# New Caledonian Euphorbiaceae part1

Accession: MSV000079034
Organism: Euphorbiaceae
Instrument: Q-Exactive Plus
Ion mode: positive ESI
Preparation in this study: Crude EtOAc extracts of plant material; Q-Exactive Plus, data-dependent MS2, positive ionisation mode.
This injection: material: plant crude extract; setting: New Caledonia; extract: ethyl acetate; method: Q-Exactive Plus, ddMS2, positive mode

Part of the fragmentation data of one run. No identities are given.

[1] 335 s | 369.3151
mz,intensity
81.0703,45
93.0701,26
95.0858,44
105.0701,26
107.0857,43
109.1013,30
119.0856,29
121.1012,40
123.1169,19
133.1010,31
135.1167,58
145.1009,18
147.1166,100
149.1323,31
159.1166,19
161.1323,60
163.1478,34
175.1480,19
189.1635,27
215.1792,24
229.1948,26
369.3145,20

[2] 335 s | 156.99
mz,intensity
74.9380,29
92.9484,10
97.0079,5
106.9921,11
115.9641,100
116.9731,2
125.0025,16
133.9745,21

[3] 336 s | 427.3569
mz,intensity
64.0150,32
81.0703,82
95.0858,100
107.0858,48
109.1013,62
119.0855,35
121.1012,51
123.1168,36
133.1011,44
135.1166,59
137.1324,70
145.1009,28
147.1166,43
149.1324,40
159.1165,29
161.1323,43
163.1480,37
173.1322,27
175.1477,36
187.1477,51
189.1637,34
201.1636,47

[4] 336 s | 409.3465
mz,intensity
81.0703,62
95.0858,100
107.0858,52
109.1013,63
119.0855,45
121.1012,63
123.1169,28
131.0854,27
133.1011,49
135.1167,59
137.1324,39
145.1011,36
147.1167,54
149.1322,44
159.1168,36
161.1322,54
163.1477,36
175.1481,31
187.1479,65
189.1635,55
201.1635,47
203.1794,28

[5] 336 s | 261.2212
mz,intensity
69.0704,50
81.0703,57
93.0702,68
95.0859,83
105.0701,45
107.0858,98
109.1014,94
111.1171,49
119.0855,47
121.1012,100
133.1010,56
135.1167,88
145.1011,41
147.1167,81
149.1324,48
159.1168,44
161.1322,48
173.1324,51
187.1478,66
203.1793,94
243.2105,88
261.2208,49

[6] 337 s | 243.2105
mz,intensity
69.0704,7
81.0702,12
93.0704,7
95.0859,18
105.0701,11
107.0858,13
109.1014,12
119.0856,13
121.1011,15
131.0855,10
133.1011,14
135.1167,15
145.1011,25
147.1167,19
149.1325,7
159.1166,31
161.1324,14
173.1322,29
187.1480,38
201.1636,27
233.9002,7
243.2105,100

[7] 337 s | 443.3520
mz,intensity
81.0704,63
93.0703,32
95.0858,100
107.0858,48
109.1014,72
119.0856,35
121.1013,70
123.1169,32
133.1012,42
135.1169,44
137.1325,44
145.1011,31
147.1168,39
149.1324,35
159.1167,33
161.1321,46
173.1325,36
175.1480,42
177.1637,42
187.1479,37
189.1637,35
201.1640,38

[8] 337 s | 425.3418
mz,intensity
81.0703,56
95.0859,92
107.0858,54
109.1014,88
119.0856,37
121.1012,69
123.1169,50
133.1011,49
135.1167,47
137.1324,25
147.1167,40
149.1324,25
159.1167,28
161.1322,32
163.1480,25
173.1323,28
175.1480,41
189.1636,100
191.1794,33
199.1480,29
201.1636,28
203.1792,38

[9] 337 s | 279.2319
mz,intensity
55.0550,8
57.0706,9
63.9376,7
67.0549,58
69.0705,45
79.0548,9
81.0704,81
83.0862,10
93.0703,18
95.0860,75
97.1017,7
105.0702,8
107.0859,28
109.1015,39
111.1172,100
119.0860,8
121.1013,20
123.1171,19
133.1012,8
135.1169,14
149.0233,18
149.1323,7

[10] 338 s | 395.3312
mz,intensity
81.0704,57
93.0703,37
95.0859,92
105.0703,39
107.0858,52
109.1014,59
119.0857,47
121.1014,84
123.1171,33
133.1013,57
135.1169,100
145.1011,46
147.1169,81
149.1325,59
159.1169,60
161.1326,78
163.1478,44
177.1274,33
187.1482,68
189.1640,35
191.1795,90
203.1790,31

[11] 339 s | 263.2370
mz,intensity
57.0706,17
67.0549,58
69.0705,18
71.0861,12
79.0547,12
81.0704,100
83.0861,22
93.0702,21
95.0859,98
107.0858,19
109.1014,65
119.0857,13
121.1013,26
123.1169,27
133.1012,23
135.1168,14
147.1170,16
149.1324,13
161.1325,19
175.1484,12
245.2262,24
263.2366,23

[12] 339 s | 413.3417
mz,intensity
81.0705,81
93.0704,57
95.0860,100
105.0704,38
107.0859,59
109.1015,71
119.0860,46
121.1015,74
133.1015,59
135.1171,82
145.1014,38
147.1170,85
149.1326,48
159.1172,47
161.1325,92
163.1481,57
173.1330,59
175.1483,38
179.1436,39
187.1485,48
189.1638,48
191.1797,44

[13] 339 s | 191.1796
mz,intensity
55.0550,4
69.0706,17
79.0546,3
81.0705,10
83.0861,9
93.0704,15
95.0860,50
96.0893,4
97.1016,8
105.9635,3
107.0859,28
109.1016,22
121.1015,50
122.1047,3
123.1169,4
133.1015,3
135.1170,46
136.1203,3
149.1327,12
163.1486,3
173.1329,3
191.1796,100

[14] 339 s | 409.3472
mz,intensity
81.0704,58
95.0859,100
107.0858,60
109.1014,60
119.0857,37
121.1013,68
123.1170,42
133.1012,46
135.1169,49
145.1013,31
147.1168,41
149.1324,38
159.1168,34
161.1322,32
173.1326,57
175.1481,30
177.1636,30
187.1481,50
201.1634,33
213.1636,35
214.1714,34
215.1797,32

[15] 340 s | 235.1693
mz,intensity
69.0705,25
81.0704,30
93.0702,25
95.0859,34
105.0702,18
107.0858,42
109.1015,17
119.0858,25
133.1012,37
135.0804,60
139.0752,18
147.0804,18
147.1167,17
153.0909,29
161.0961,15
161.1324,36
165.0911,16
179.1064,23
189.1637,100
199.1480,44
217.1587,65
235.1692,64

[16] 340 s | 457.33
mz,intensity
63.9382,25
81.0704,42
93.0702,25
95.0859,100
107.0858,48
109.1014,73
119.0856,27
121.1013,68
123.1170,27
127.1119,30
133.1013,40
135.1170,47
137.1324,43
147.1167,34
149.1324,29
159.1169,28
161.1326,28
173.1322,35
177.1637,55
185.1325,23
187.1481,41
189.1637,25

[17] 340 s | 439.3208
mz,intensity
81.0704,40
93.0703,20
95.0859,100
107.0858,59
109.1015,64
119.0858,31
121.1013,61
123.1170,32
133.1012,40
135.1169,38
137.1325,29
147.1168,37
149.1325,29
159.1168,23
161.1324,28
163.1481,22
175.1482,21
177.1638,29
185.1326,20
187.1481,20
189.1637,47
203.1794,34

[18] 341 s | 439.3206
mz,intensity
63.9848,28
81.0704,45
93.0701,20
95.0859,100
107.0858,68
109.1014,60
119.0856,36
121.1012,62
123.1168,30
133.1012,44
135.1167,35
137.1323,36
147.1167,37
159.1167,21
161.1324,28
163.1478,19
173.1326,24
175.1479,19
177.1636,23
185.1326,20
189.1635,45
203.1793,31

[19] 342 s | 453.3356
mz,intensity
81.0703,58
93.0702,27
95.0859,100
107.0858,65
109.1013,64
119.0856,41
121.1013,55
123.1169,32
133.1011,33
135.1167,32
137.1325,52
147.1167,33
149.1324,26
159.1170,29
175.1481,34
187.1481,75
189.1636,41
201.1636,65
203.1792,30
205.1583,26
407.3319,30
453.3356,52

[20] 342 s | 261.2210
mz,intensity
67.0548,39
69.0704,37
79.0546,46
81.0703,80
93.0702,96
95.0858,81
105.0700,31
107.0857,88
109.1014,42
119.0855,34
121.1012,100
133.1011,38
135.1167,86
145.1010,36
147.1167,47
149.1324,60
161.1322,41
163.1480,43
187.1480,31
203.1793,32
243.2105,65
261.2211,69

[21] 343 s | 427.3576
mz,intensity
81.0704,62
95.0859,100
107.0858,46
109.1015,46
119.0858,26
121.1014,45
123.1171,36
133.1013,42
135.1169,49
137.1325,74
145.1013,25
147.1168,44
149.1324,31
159.1167,23
161.1324,42
163.1481,24
173.1327,24
175.1482,28
187.1482,30
189.1639,32
201.1635,26
203.1796,33

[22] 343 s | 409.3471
mz,intensity
81.0704,59
93.0704,31
95.0860,100
107.0859,54
109.1015,62
119.0859,36
121.1015,54
123.1171,29
133.1013,46
135.1170,56
137.1326,35
145.1013,33
147.1170,39
149.1327,37
159.1171,31
161.1326,54
163.1482,31
175.1483,27
187.1482,52
189.1639,49
201.1639,40
203.1794,31

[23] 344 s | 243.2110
mz,intensity
67.0549,12
69.0706,8
81.0704,19
93.0703,9
95.0860,23
105.0703,11
107.0860,13
109.1015,15
119.0858,22
121.1014,23
131.0858,19
133.1013,18
135.1170,18
145.1013,20
147.1169,24
149.1325,9
159.1170,24
161.1326,30
173.1326,32
187.1483,28
201.1638,15
243.2108,100

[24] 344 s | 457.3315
mz,intensity
69.0706,24
81.0704,52
95.0861,100
107.0859,38
109.1016,65
115.0757,28
119.0856,27
121.1013,48
123.1171,36
133.1016,33
135.1170,35
137.1325,42
147.1169,34
149.1327,22
159.1169,26
161.1329,23
173.1329,21
175.1485,22
177.1641,27
187.1482,29
189.1637,21
242.1385,30

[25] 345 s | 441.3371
mz,intensity
81.0704,56
95.0859,90
105.0701,31
107.0858,33
109.1015,46
119.0857,36
121.1013,44
123.1170,38
133.1012,59
135.1167,43
137.1326,56
145.1013,25
147.1169,42
149.1325,29
159.1166,25
161.1325,43
173.1327,29
175.1480,20
187.1481,100
189.1635,38
191.1794,68
203.1794,30

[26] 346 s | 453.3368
mz,intensity
69.0704,23
81.0704,80
83.0860,21
95.0860,100
107.0857,26
109.1014,66
119.0857,19
121.1013,27
123.1171,51
133.1015,18
135.1169,26
137.1325,100
145.1010,19
147.1172,16
149.1323,23
173.1318,17
175.1483,18
189.1638,23
201.1633,17
407.3328,25
435.3252,16
453.3382,65

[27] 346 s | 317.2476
mz,intensity
56.9654,11
80.0237,18
81.0703,31
93.0703,31
95.0859,90
105.0701,12
107.0859,56
109.1014,56
119.0858,25
121.1014,69
123.1169,29
133.1012,32
135.1169,100
147.1168,37
149.1325,38
159.1165,17
161.1325,13
163.1476,18
173.1322,10
187.1481,11
243.2107,93
317.2475,13

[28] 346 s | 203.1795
mz,intensity
67.0549,6
69.0705,13
81.0704,27
83.0861,4
84.9602,6
91.0546,11
93.0703,11
95.0859,59
105.0702,52
107.0859,27
109.1014,48
119.0857,34
121.1014,23
123.1170,8
133.1012,42
135.1171,6
145.1014,5
147.1168,100
148.1199,7
161.1325,30
175.1483,15
203.1794,100

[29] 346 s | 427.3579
mz,intensity
81.0705,73
93.0704,29
95.0860,100
105.0703,41
107.0859,50
109.1014,49
119.0858,38
121.1014,57
123.1169,27
133.1013,35
135.1170,53
137.1325,37
145.1013,58
147.1169,40
149.1327,31
159.1169,52
161.1324,48
175.1484,34
187.1484,24
189.1639,48
191.1794,60
201.1638,72

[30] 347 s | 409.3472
mz,intensity
81.0704,65
93.0703,30
95.0860,100
105.0702,40
107.0859,69
109.1015,56
119.0858,40
121.1014,56
133.1014,43
135.1170,53
145.1013,57
147.1170,40
149.1325,40
159.1169,42
161.1326,45
175.1482,39
177.1640,29
187.1482,30
189.1639,47
191.1795,53
201.1639,78
203.1796,40

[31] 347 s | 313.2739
mz,intensity
55.0550,9
57.0343,34
57.0706,100
67.0549,17
69.0706,17
71.0862,70
81.0705,27
83.0862,21
85.1017,42
89.0600,6
95.0860,37
97.1016,9
103.0756,6
109.1015,17
123.1169,5
218.8688,6
257.2471,4
308.8981,2
313.2734,9

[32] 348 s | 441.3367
mz,intensity
81.0704,67
95.0859,100
105.0703,36
107.0859,47
109.1016,66
119.0857,47
121.1014,61
123.1171,40
133.1014,65
135.1170,47
137.1325,61
145.1014,28
147.1168,55
149.1324,32
159.1171,28
161.1325,48
173.1323,34
175.1480,27
187.1482,84
189.1640,41
191.1794,50
203.1798,33

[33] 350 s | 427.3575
mz,intensity
81.0705,65
93.0703,40
95.0860,100
105.0703,34
107.0860,60
109.1016,61
119.0858,48
121.1015,53
123.1172,30
133.1011,50
135.1170,55
145.1013,37
147.1169,51
149.1324,46
159.1169,43
161.1325,44
173.1326,33
175.1481,43
189.1640,45
191.1795,48
201.1640,42
203.1794,32

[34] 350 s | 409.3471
mz,intensity
81.0704,42
95.0860,99
105.0702,25
107.0859,61
109.1014,54
119.0857,32
121.1014,64
123.1171,27
133.1013,45
135.1170,44
147.1169,38
149.1325,67
161.1323,30
163.1481,43
175.1482,46
177.1638,82
187.1484,32
189.1639,33
191.1792,23
201.1640,24
203.1795,100
205.1588,61

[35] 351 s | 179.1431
mz,intensity
55.0550,21
67.0549,77
69.0705,17
79.0548,56
81.0340,18
81.0704,100
83.0497,33
83.0861,23
91.0547,44
93.0703,51
95.0859,88
96.9380,12
97.0652,41
105.0702,29
107.0858,19
109.1015,18
113.0965,12
119.0857,40
133.1012,34
155.9747,31
161.1326,30
179.1431,82

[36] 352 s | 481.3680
mz,intensity
81.0705,56
93.0703,44
95.0860,100
105.0703,50
107.0860,86
109.1014,74
119.0857,81
121.1014,92
123.1170,40
133.1013,62
135.1172,62
145.1012,57
147.1169,58
149.1326,42
159.1171,52
161.1327,48
171.1168,37
173.1328,51
175.1481,60
187.1482,47
189.1639,50
201.1641,70

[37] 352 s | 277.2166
mz,intensity
55.0550,14
67.0549,25
69.0705,19
71.0861,16
79.0547,49
81.0704,45
83.0860,13
91.0546,12
93.0703,100
95.0859,32
105.0702,19
107.0858,66
109.1016,12
119.0858,17
121.1013,45
133.1012,16
135.1168,47
147.1168,16
149.1325,23
161.1322,13
235.1691,28
277.2156,19

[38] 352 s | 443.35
mz,intensity
81.0704,32
95.0859,52
105.0702,23
107.0859,37
109.1014,38
119.0857,27
121.1014,41
123.1171,21
133.1012,27
135.1169,42
149.1325,24
161.1324,25
163.1482,23
175.1482,49
177.1636,51
189.1638,48
217.1586,58
231.1743,100
271.2057,34
407.3310,27
425.3414,77
443.3523,66

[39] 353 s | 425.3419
mz,intensity
81.0705,64
93.0704,35
95.0860,100
105.0702,36
107.0859,51
109.1015,64
119.0858,45
121.1015,66
123.1172,31
133.1013,57
135.1170,50
137.1325,32
145.1012,31
147.1170,51
149.1327,45
159.1172,31
161.1325,99
175.1482,33
187.1483,32
189.1639,45
191.1791,36
425.3431,37

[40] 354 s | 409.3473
mz,intensity
69.0705,30
81.0704,59
93.0703,26
95.0859,100
107.0858,56
109.1015,56
119.0857,26
121.1014,46
123.1170,32
133.1012,31
135.1169,44
137.1326,41
145.1012,29
147.1168,30
149.1325,31
161.1325,30
175.1481,26
177.1637,38
191.1793,26
201.1638,27
203.1796,31
205.1588,42

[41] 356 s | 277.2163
mz,intensity
55.0550,25
67.0549,62
69.0705,57
79.0548,54
81.0341,44
81.0704,85
91.0547,26
93.0703,100
95.0496,41
95.0860,58
105.0703,35
107.0859,72
109.1015,38
119.0858,32
121.1014,47
133.1013,35
135.1170,40
147.1168,29
149.1325,23
151.1118,33
165.1276,23
277.2164,40

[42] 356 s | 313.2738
mz,intensity
55.0549,9
57.0342,32
57.0706,100
67.0549,13
69.0705,17
71.0861,76
81.0704,24
83.0860,21
85.1017,45
89.0602,7
95.0859,37
97.1016,10
103.0757,5
109.1014,17
117.0912,2
123.1170,6
218.8678,2
257.2471,3
313.2738,13

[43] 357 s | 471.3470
mz,intensity
81.0705,34
93.0704,29
95.0860,64
105.0704,24
107.0860,45
109.1015,77
119.0860,48
121.1015,38
123.1170,32
127.1116,28
133.1016,37
135.1171,32
147.1168,37
159.1171,22
161.1322,22
173.1324,24
175.1483,100
187.1485,30
189.1640,34
201.1642,41
203.1797,23
471.3476,32

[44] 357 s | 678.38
mz,intensity
347.0951,6
515.3199,100
516.3234,42
517.3250,3
678.3759,59

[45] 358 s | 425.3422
mz,intensity
81.0704,44
85.0653,62
95.0860,75
107.0860,72
109.1015,100
119.0858,50
121.1015,67
123.1171,41
133.1013,93
135.1170,61
145.1012,44
147.1169,55
149.1326,37
159.1171,48
161.1326,75
163.1483,34
173.1328,41
175.1483,45
187.1483,59
189.1638,33
201.1641,49
205.1591,33

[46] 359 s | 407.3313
mz,intensity
81.0704,43
85.0653,43
95.0859,84
107.0859,86
109.1014,89
119.0857,67
121.1013,87
133.1012,64
135.1169,54
145.1012,97
147.1168,72
149.1324,47
159.1168,72
161.1324,73
173.1324,50
175.1483,49
187.1481,90
189.1636,42
201.1637,100
203.1794,47
205.1587,76
407.3303,73

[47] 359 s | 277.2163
mz,intensity
55.0550,34
63.9402,29
67.0548,69
69.0705,59
79.0547,55
81.0340,51
81.0704,86
91.0547,27
93.0703,100
95.0495,50
95.0859,51
105.0702,37
107.0859,64
109.1014,33
119.0859,30
121.1012,33
133.1013,38
135.1169,32
147.1164,28
149.1324,24
151.1118,33
277.2166,45

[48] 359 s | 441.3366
mz,intensity
63.9302,33
81.0703,71
95.0859,100
105.0702,34
107.0857,70
109.1015,72
119.0859,49
121.1013,70
123.1170,40
133.1012,65
135.1169,76
137.1324,41
145.1012,37
147.1167,64
149.1326,36
159.1167,50
161.1323,68
173.1325,36
175.1480,33
187.1480,71
189.1637,49
191.1791,47

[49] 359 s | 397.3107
mz,intensity
81.0703,23
93.0702,12
95.0859,40
98.0968,10
105.0701,11
107.0858,23
109.1014,28
119.0856,20
121.1013,36
123.1170,18
133.1012,26
135.1168,31
137.1324,24
147.1167,73
149.1323,17
161.1324,100
163.1481,14
173.1325,14
187.1481,10
189.1637,19
191.1793,28
203.1795,15

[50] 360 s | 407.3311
mz,intensity
81.0704,53
85.0653,49
95.0859,95
105.0702,45
107.0858,80
109.1014,89
119.0857,61
121.1013,78
133.1012,61
135.1169,54
145.1012,100
147.1168,70
159.1168,65
161.1324,77
163.1481,44
173.1325,48
175.1482,48
187.1480,85
189.1638,51
201.1637,92
205.1586,66
407.3297,45

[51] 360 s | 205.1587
mz,intensity
69.0705,13
81.0704,24
91.0546,10
93.0703,19
95.0859,24
105.0702,34
107.0858,22
109.1014,21
113.9639,17
119.0856,10
121.1013,62
123.1170,10
133.1012,100
135.1169,21
145.1012,16
147.1168,12
149.0232,10
149.1325,35
161.1326,9
163.1479,12
187.1480,12
205.1587,15

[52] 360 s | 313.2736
mz,intensity
55.0550,10
57.0342,30
57.0706,100
67.0550,14
69.0705,16
71.0861,72
81.0704,24
83.0860,21
85.1017,41
89.0602,5
91.0546,5
95.0860,34
97.1015,10
103.0757,5
107.0859,2
109.1015,18
121.1015,5
123.1173,7
218.8689,5
257.2482,4
308.8995,4
313.2746,10

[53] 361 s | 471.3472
mz,intensity
63.9695,41
81.0704,62
95.0858,79
107.0859,51
109.1014,72
119.0858,61
121.1012,54
123.1171,42
133.1014,41
135.1172,38
145.1014,45
147.1169,45
159.1170,43
161.1326,56
173.1328,51
175.1483,62
187.1482,93
189.1638,82
201.1637,100
205.1587,84
219.1747,66
407.3304,41

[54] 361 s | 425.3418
mz,intensity
63.9049,52
81.0703,40
85.0652,59
95.0859,92
107.0857,64
109.1014,86
119.0857,48
121.1012,65
123.1168,39
133.1012,100
135.1165,44
145.1008,48
147.1165,54
149.1326,42
159.1168,43
161.1324,80
163.1481,37
173.1321,33
175.1478,40
187.1476,58
189.1637,40
201.1636,39

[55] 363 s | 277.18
mz,intensity
55.0550,9
67.0549,17
69.0705,16
79.0548,22
81.0704,30
83.0860,8
93.0703,41
95.0495,9
95.0859,18
105.0702,11
107.0858,27
109.0650,10
109.1015,13
111.0444,11
119.0858,9
121.1013,17
133.1013,10
135.1168,13
137.0597,100
147.1167,13
149.1323,8
161.1324,10

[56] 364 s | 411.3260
mz,intensity
81.0704,46
85.0653,28
95.0859,83
105.0701,32
107.0858,48
109.1013,65
119.0857,47
121.1013,49
131.0854,28
133.1012,59
135.1167,51
145.1011,48
147.1167,75
149.1323,34
159.1169,64
161.1324,66
163.1482,38
173.1324,49
177.1274,27
187.1481,100
189.1637,28
205.1585,36

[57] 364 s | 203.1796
mz,intensity
55.0548,8
69.0706,13
81.0704,24
83.0859,6
84.9601,13
91.0546,7
93.0704,21
95.0859,54
97.1013,7
105.0702,38
107.0859,33
109.1015,41
119.0858,51
121.1013,21
123.1169,8
133.1013,61
145.1012,15
147.1169,70
161.1326,34
175.1483,19
185.1323,7
203.1796,100

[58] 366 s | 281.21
mz,intensity
55.0549,31
57.0342,100
57.0706,47
67.0549,48
69.0705,70
71.0862,27
81.0704,74
83.0861,57
93.0703,31
95.0859,75
97.1015,26
105.0701,24
107.0858,29
109.1013,56
119.0857,29
121.1013,20
123.1169,21
133.1008,20
137.0601,18
147.1171,20
151.0755,18
165.1639,24

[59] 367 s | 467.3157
mz,intensity
63.9120,47
81.0703,35
95.0859,44
119.0859,33
121.1013,36
133.1009,42
147.1172,30
159.1168,53
163.1482,28
173.1325,58
175.1119,34
175.1480,49
185.1320,53
187.1485,35
189.1640,54
191.1426,41
213.1273,59
215.1442,29
403.3006,32
421.3119,31
449.3056,39
467.3150,100

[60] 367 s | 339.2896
mz,intensity
55.0550,48
57.0343,37
57.0707,39
67.0549,38
69.0706,100
71.0862,21
79.0548,12
81.0705,57
83.0861,77
85.1018,10
93.0704,24
95.0860,66
97.0652,12
97.1016,55
107.0859,18
109.1016,35
111.1172,15
121.1015,35
123.1172,8
135.1170,26
149.1326,10
339.2911,9

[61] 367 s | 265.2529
mz,intensity
55.0550,35
57.0707,35
67.0549,56
69.0706,100
71.0862,24
79.0548,24
81.0705,81
83.0861,91
93.0704,35
95.0860,87
97.0653,32
97.1016,68
107.0860,35
109.1016,53
111.0808,18
111.1172,26
121.1014,93
123.1171,20
135.1170,71
149.1326,27
247.2421,19
265.2529,23

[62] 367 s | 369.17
mz,intensity
61.0292,33
67.0550,22
69.0706,34
81.0705,60
83.0862,23
85.0290,29
93.0703,36
95.0860,61
105.0702,29
107.0860,47
109.1016,40
119.0859,33
121.1015,59
133.1013,35
135.1171,67
147.1169,100
149.1326,29
161.1326,56
163.1485,34
189.1640,22
215.1797,29
229.1952,27

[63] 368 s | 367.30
mz,intensity
69.0705,9
81.0705,19
91.0546,14
93.0703,21
95.0860,25
105.0703,23
107.0859,24
109.1015,18
119.0858,22
121.1014,22
123.1170,10
133.1013,22
135.1169,25
145.1013,16
147.1169,100
149.1325,20
159.1170,13
161.1325,48
175.1479,12
187.1481,10
189.1642,10
367.3006,14
